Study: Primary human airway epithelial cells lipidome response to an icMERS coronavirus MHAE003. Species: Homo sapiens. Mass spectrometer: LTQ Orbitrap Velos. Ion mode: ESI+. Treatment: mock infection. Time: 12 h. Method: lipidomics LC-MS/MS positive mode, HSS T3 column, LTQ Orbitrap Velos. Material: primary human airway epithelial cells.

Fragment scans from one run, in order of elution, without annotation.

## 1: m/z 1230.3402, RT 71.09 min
105.000;5|106.912;5|114.020;5|265.008;5|352.392;5|356.392;7|608.669;100|609.671;90|622.685;98|623.687;99|681.569;5|757.550;5|785.226;5|853.360;4|1003.522;4|1063.786;4|1131.274;5|1165.281;5

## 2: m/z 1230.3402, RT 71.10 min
608.894;81|609.900;78|610.750;3|622.925;100|623.886;98|624.492;6

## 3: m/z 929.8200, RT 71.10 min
576.735;5|602.797;8|603.766;14|604.735;13|605.765;15|606.828;7|627.768;5|628.801;22|629.791;37|630.788;29|631.781;13|632.813;8|656.871;5|894.089;8|895.149;10|911.442;24|912.155;78|913.100;100

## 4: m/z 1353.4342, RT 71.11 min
603.775;26|610.032;28|724.783;17|725.916;17|740.113;33|742.928;25|748.869;38|750.918;38|752.198;24|766.889;62|768.824;77|778.998;32|792.091;22|792.909;100|794.023;36|795.396;18|1279.623;16|1335.549;87

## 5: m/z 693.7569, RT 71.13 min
95.021;24|101.120;21|124.113;39|155.968;23|171.112;87|203.138;63|282.806;25|300.326;92|301.327;44|326.284;24|329.354;26|356.388;100|357.388;47|420.443;23|440.425;26|470.430;24|523.554;25|648.533;21

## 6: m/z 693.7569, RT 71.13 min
203.210;14|383.332;8|537.729;5|564.668;5|607.041;10|608.898;37|619.814;5|634.039;16|634.900;9|635.804;15|646.829;16|648.005;15|648.796;6|662.008;5|675.026;39|676.039;88|677.038;100|677.987;7

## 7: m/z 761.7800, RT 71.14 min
155.117;4|184.073;100|185.077;10

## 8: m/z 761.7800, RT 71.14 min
184.154;51|185.176;6|437.303;5|505.524;4|510.140;5|606.932;12|630.908;7|648.916;19|660.441;6|702.037;5|705.302;8|706.027;18|725.982;12|726.972;5|730.052;11|743.095;20|744.030;100|745.048;29

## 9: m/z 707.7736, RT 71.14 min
384.664;5|577.934;7|608.095;6|608.980;6|609.874;6|618.968;11|620.041;14|623.954;10|633.996;6|647.260;8|648.089;10|652.020;13|662.011;8|673.057;14|677.083;7|689.009;58|690.001;100|691.043;56

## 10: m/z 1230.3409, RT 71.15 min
282.314;4|296.331;14|300.325;16|310.346;7|338.376;4|352.393;17|356.388;14|590.658;6|604.674;6|608.669;100|622.685;87

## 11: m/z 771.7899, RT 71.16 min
491.670;7|505.668;7|533.765;5|547.719;6|561.765;8|575.803;7|589.822;6|603.829;6|617.810;5|631.858;6|645.799;8|688.030;8|711.819;5|713.933;6|715.901;7|735.969;10|753.235;13|754.032;100

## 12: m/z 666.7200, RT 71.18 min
294.056;4|312.781;4|338.378;14|339.379;13|352.392;32|353.396;41|354.398;10|356.388;79|357.391;100|358.394;37|381.429;6|420.990;4|513.481;5|632.004;4|634.387;4|647.724;18|648.742;9|657.631;4

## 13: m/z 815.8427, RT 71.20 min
184.111;25|559.657;4|561.720;5|608.953;4|609.983;7|630.808;4|756.015;7|757.046;3|758.051;9|759.947;39|770.186;3|772.042;5|780.053;14|784.173;5|797.154;6|798.050;100|799.000;7|799.905;7

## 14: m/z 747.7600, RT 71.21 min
184.164;7|421.659;4|479.788;4|491.601;4|553.845;3|606.855;26|634.894;7|670.203;3|690.058;7|691.311;3|691.964;6|706.094;4|711.899;16|716.048;4|717.975;4|729.169;18|730.001;100|731.007;12

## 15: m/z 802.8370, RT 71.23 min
268.133;7|482.827;6|510.780;5|520.844;4|534.880;3|538.829;100|539.687;4|566.893;9|611.005;5|769.103;3|770.196;5|773.212;2|786.518;2|787.122;35|788.029;8

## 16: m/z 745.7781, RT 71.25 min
475.566;2|604.161;2|604.800;23|619.989;2|686.036;4|687.963;10|689.030;4|689.893;7|696.055;4|704.053;6|709.993;15|713.983;11|727.161;7|728.034;100|729.008;14

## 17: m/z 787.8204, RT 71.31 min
184.200;19|552.820;8|603.106;3|603.856;9|713.102;2|728.928;7|731.096;7|732.009;4|733.011;10|743.037;2|747.103;3|752.228;6|753.081;14|754.151;4|757.067;4|770.130;31|771.091;100|772.057;31

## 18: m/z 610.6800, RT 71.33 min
352.665;8|353.672;11|591.996;100|592.993;12

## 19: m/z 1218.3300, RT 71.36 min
352.394;2|591.660;2|608.668;50|609.672;100|610.675;49

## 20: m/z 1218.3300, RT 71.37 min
608.933;50|609.924;100|610.896;51

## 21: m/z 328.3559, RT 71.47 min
83.097;5|96.996;27|111.143;4|148.106;5|211.828;9|217.264;4|298.270;3|311.303;100|312.048;14|322.020;4

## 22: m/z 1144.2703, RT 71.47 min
582.615;37|609.081;81|611.717;30|625.722;30|688.084;36|830.213;41|866.502;40|891.954;67|974.341;57|1017.174;42|1018.686;30|1070.599;56|1074.981;42|1083.255;33|1095.741;46|1109.895;30|1116.688;100|1126.594;73

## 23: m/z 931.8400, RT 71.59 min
602.768;6|603.768;18|604.770;34|605.749;46|606.786;26|629.825;14|630.786;50|631.792;96|632.802;66|633.768;13|634.838;5|647.835;11|876.117;5|896.196;10|897.166;10|913.191;17|914.206;69|915.111;100

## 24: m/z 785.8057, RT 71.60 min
281.342;4|295.302;4|435.670;4|505.796;4|519.708;4|533.696;4|575.867;6|645.966;4|659.854;4|701.995;4|716.012;4|728.008;9|729.980;9|740.120;4|750.027;11|767.120;12|768.055;100|768.984;7

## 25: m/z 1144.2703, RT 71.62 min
371.436;13|524.861;10|525.676;6|538.794;76|553.009;12|585.497;15|594.890;17|608.892;100|623.045;28|893.985;9|940.325;6|1034.181;8|1072.393;10|1086.335;16|1090.360;9|1100.564;8|1114.412;9|1128.475;43

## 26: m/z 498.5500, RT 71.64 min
91.968;6|136.952;6|161.982;7|189.807;6|300.325;33|301.328;100|302.332;62|339.379;19|356.384;10|398.945;6|473.035;7|481.383;7|498.544;68

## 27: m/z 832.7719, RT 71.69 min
123.117;32|177.046;27|184.073;78|253.307;24|466.237;26|487.557;26|498.585;30|728.614;28|760.318;32|814.876;100

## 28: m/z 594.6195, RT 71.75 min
548.860;100|549.691;6|576.892;2

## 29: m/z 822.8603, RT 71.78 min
522.836;10|523.716;35|549.786;40|551.736;15|577.907;20|716.199;16|752.141;24|758.185;31|762.799;12|765.099;15|767.119;15|770.155;30|772.172;17|787.224;10|788.115;14|804.131;13|805.079;100|806.125;23

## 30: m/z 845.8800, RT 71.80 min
560.940;2|561.849;8|576.939;3|577.969;6|608.947;14|609.920;100|660.892;18|786.232;4|789.043;7|790.016;51|810.209;7|811.248;4|812.172;5|814.206;3|818.184;3|827.496;11|828.168;64|829.167;14

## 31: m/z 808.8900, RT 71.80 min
95.085;38|97.047;36|109.101;49|110.886;37|123.115;50|135.080;51|136.010;43|188.827;34|384.453;36|439.266;36|576.960;39|589.919;47|612.561;44|752.620;73|790.803;100

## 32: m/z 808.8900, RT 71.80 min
749.947;3|752.862;6|753.965;9|760.127;5|773.026;10|774.104;9|791.073;100|792.096;5

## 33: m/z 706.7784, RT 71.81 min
184.193;5|340.392;10|646.897;2|648.825;3|649.803;2|671.998;4|688.032;11|688.984;50|689.916;100|690.703;3

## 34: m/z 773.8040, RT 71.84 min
618.993;3|632.811;6|690.113;3|700.111;4|714.104;4|715.288;6|716.032;45|717.032;3|718.081;4|724.038;19|730.027;4|732.152;4|738.033;31|742.000;19|744.232;3|755.074;20|756.064;100|757.149;7

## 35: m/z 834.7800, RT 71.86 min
549.767;10|550.888;9|561.799;7|566.898;16|567.854;10|576.777;6|577.700;13|578.850;7|589.669;9|594.878;10|779.091;7|787.097;6|793.104;7|799.131;7|800.005;10|816.128;29|817.125;100|818.104;28

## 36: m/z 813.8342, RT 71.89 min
184.107;5|435.515;6|463.559;5|491.795;5|505.700;5|519.750;6|561.709;6|575.731;5|585.683;6|589.641;6|631.865;6|645.862;7|729.989;5|754.039;6|756.002;9|757.979;7|778.038;11|796.065;100

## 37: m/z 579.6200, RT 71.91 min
560.829;20|561.891;15|562.869;100

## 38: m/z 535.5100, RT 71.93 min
95.085;34|97.101;100|111.117;47|296.333;52

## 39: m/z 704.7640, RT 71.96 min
184.122;6|364.330;4|365.406;6|436.763;3|563.765;4|606.843;4|620.904;3|644.836;3|645.727;3|646.698;4|648.845;3|661.909;3|668.934;7|669.975;10|685.950;18|686.960;89|687.946;100|689.961;7

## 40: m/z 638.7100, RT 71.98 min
620.048;100|621.040;11

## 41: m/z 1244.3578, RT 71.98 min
296.331;3|324.362;3|352.393;6|608.669;100|609.673;95|636.700;95|637.704;98

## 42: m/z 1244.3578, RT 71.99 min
608.867;96|609.851;85|610.540;4|636.909;99|637.872;100|638.520;5

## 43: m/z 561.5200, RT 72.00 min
121.115;4|125.144;4|135.118;5|137.161;8|151.200;5|195.240;4|205.214;3|237.267;10|281.312;3|308.318;3|449.725;3|477.570;3|491.710;4|501.540;3|503.614;5|542.755;10|543.774;100|544.952;3

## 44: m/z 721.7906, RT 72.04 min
157.101;18|184.073;6|212.237;5|216.232;25|244.263;11|272.294;20|282.315;7|296.330;12|300.325;52|301.329;9|328.357;9|338.378;6|352.393;5|356.388;29|357.391;9|702.789;6|703.791;4|721.799;100

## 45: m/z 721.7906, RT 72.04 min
665.892;9|703.007;100|704.029;96|704.948;87

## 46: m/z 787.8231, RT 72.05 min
184.112;9|185.206;3|409.493;2|661.929;2|690.057;2|711.760;2|728.095;4|729.094;3|730.045;14|731.289;4|732.007;5|738.076;5|746.118;5|752.000;14|756.001;7|769.085;12|770.016;100|771.061;7

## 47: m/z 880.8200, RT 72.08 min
551.728;5|552.668;17|553.690;14|577.723;24|578.716;77|579.714;100|580.707;75|581.716;79|605.758;16|606.751;70|607.731;83|608.511;3|635.783;2|862.165;7|863.228;9|864.132;22

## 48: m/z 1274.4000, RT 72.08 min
324.362;2|636.700;50|637.704;100|638.707;49

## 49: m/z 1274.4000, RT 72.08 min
637.002;63|637.958;100|638.916;45|639.626;3

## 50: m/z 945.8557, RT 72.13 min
606.875;8|642.880;7|643.776;6|644.741;13|645.838;7|646.880;7|661.904;5|887.128;6|888.196;18|889.165;9|890.043;14|900.211;5|910.162;12|911.305;14|913.262;5|927.350;43|928.204;100|929.160;99

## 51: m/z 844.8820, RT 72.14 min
561.842;4|562.803;8|564.813;5|587.755;11|588.796;19|589.959;5|590.935;5|602.747;5|608.906;100|609.681;4|659.750;23|702.057;5|789.045;15|809.331;5|810.180;12|826.259;5|827.119;76|828.188;53

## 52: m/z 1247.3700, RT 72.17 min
106.904;3|261.149;3|352.391;4|353.396;5|371.745;3|416.970;3|608.667;34|609.672;88|610.675;84|611.680;29|619.700;4|636.700;26|637.703;100|638.707;98|639.711;36|742.630;3|907.362;3|1068.534;3

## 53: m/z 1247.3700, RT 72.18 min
608.888;28|609.909;81|610.891;81|611.910;25|636.955;25|637.938;97|638.934;100|639.935;32

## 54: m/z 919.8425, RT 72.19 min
95.085;9|174.850;7|241.987;7|262.256;7|263.757;7|398.762;6|416.071;7|498.967;6|550.594;8|606.652;14|607.662;7|651.454;7|807.677;45|863.737;100|900.984;15|901.979;10

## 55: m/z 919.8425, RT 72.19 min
591.867;9|592.776;21|603.854;6|605.828;8|606.862;9|619.263;7|619.887;17|620.762;27|632.909;10|663.045;5|807.949;5|862.121;5|864.017;100|884.159;7|885.107;10|901.248;28|902.196;51|903.187;32

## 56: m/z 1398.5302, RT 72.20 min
506.562;2|636.701;6|637.705;11|638.706;5|762.841;42|763.844;100|764.847;59|1268.410;3

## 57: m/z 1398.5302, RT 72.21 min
636.959;4|637.942;6|638.974;2|763.146;55|764.120;100|765.089;43|765.751;2

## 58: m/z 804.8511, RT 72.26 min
538.921;4|566.950;5|591.660;3|692.099;36|744.891;4|747.168;5|749.109;8|752.117;4|761.234;6|768.989;4|770.058;31|771.139;5|773.104;5|775.247;6|786.492;10|787.204;97|788.103;100|789.133;3

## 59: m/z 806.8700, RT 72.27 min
535.756;2|539.775;4|540.739;3|553.719;2|564.954;2|731.240;5|733.073;2|744.058;5|746.626;4|750.956;5|754.053;10|770.994;5|771.985;37|775.033;3|777.172;3|788.501;10|789.205;42|790.051;100

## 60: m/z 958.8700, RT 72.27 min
603.757;17|604.774;25|605.775;16|629.784;12|630.798;35|631.804;32|632.792;32|633.825;22|657.845;37|658.830;94|659.825;62|660.839;19|661.857;12|923.054;12|924.132;14|940.521;13|941.189;79|942.131;100

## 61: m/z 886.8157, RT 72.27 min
95.085;4|97.101;3|104.021;2|109.101;4|123.117;4|140.143;6|184.073;8|264.947;3|282.153;2|316.673;3|325.405;3|424.770;2|538.905;2|629.751;3|829.790;18|830.793;100|840.882;5|868.909;7

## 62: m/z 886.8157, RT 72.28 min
535.734;5|563.809;9|587.737;6|600.753;3|603.821;20|615.921;4|628.850;4|629.826;6|630.896;3|830.031;100|831.075;94|831.998;3|840.274;4|851.396;3|852.245;3|868.315;15|869.185;33|870.083;43

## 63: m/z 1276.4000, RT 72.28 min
324.360;8|325.365;8|326.368;6|352.393;6|353.396;8|354.401;6|619.691;6|620.701;7|621.702;5|636.699;15|637.704;64|638.707;100|639.710;67|640.715;15|1262.414;3|1262.933;3

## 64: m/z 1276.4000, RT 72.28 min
636.952;16|637.972;69|638.966;100|639.945;63|640.936;16

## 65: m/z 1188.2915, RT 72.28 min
296.330;5|352.392;2|552.606;94|580.638;18|608.668;18|618.685;2|636.700;100

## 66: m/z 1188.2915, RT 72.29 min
552.827;70|580.827;15|608.893;17|636.918;100|637.857;3

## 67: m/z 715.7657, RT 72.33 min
421.665;7|474.576;11|491.683;6|505.750;8|519.780;9|533.805;7|547.739;7|561.763;9|575.869;6|589.909;8|603.808;6|617.833;5|631.949;10|645.879;7|659.836;8|697.062;12|697.950;100|698.910;6

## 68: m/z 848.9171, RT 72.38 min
217.238;11|549.684;39|551.784;9|575.813;25|577.002;11|577.784;28|580.825;7|603.794;6|773.194;7|793.199;9|794.056;10|796.115;13|813.305;8|814.128;42|817.182;6|830.277;15|831.164;100|832.108;88

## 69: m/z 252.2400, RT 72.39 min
153.171;100|154.001;9|180.998;26|234.286;4

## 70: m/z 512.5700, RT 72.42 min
106.912;2|356.388;20|357.391;89|358.394;100

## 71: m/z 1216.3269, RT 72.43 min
296.331;3|324.361;3|352.393;4|580.638;93|590.652;2|608.668;100|636.700;95

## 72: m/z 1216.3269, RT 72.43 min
580.814;83|581.613;3|608.854;95|609.526;5|636.899;100

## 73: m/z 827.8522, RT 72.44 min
323.310;5|463.653;4|477.728;4|491.709;3|575.710;12|711.958;4|729.888;3|768.116;5|770.039;12|771.071;3|772.056;8|782.098;6|786.103;5|792.110;11|796.201;4|809.034;5|810.118;100|811.159;5

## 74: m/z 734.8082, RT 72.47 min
715.991;4|717.185;24|717.997;100
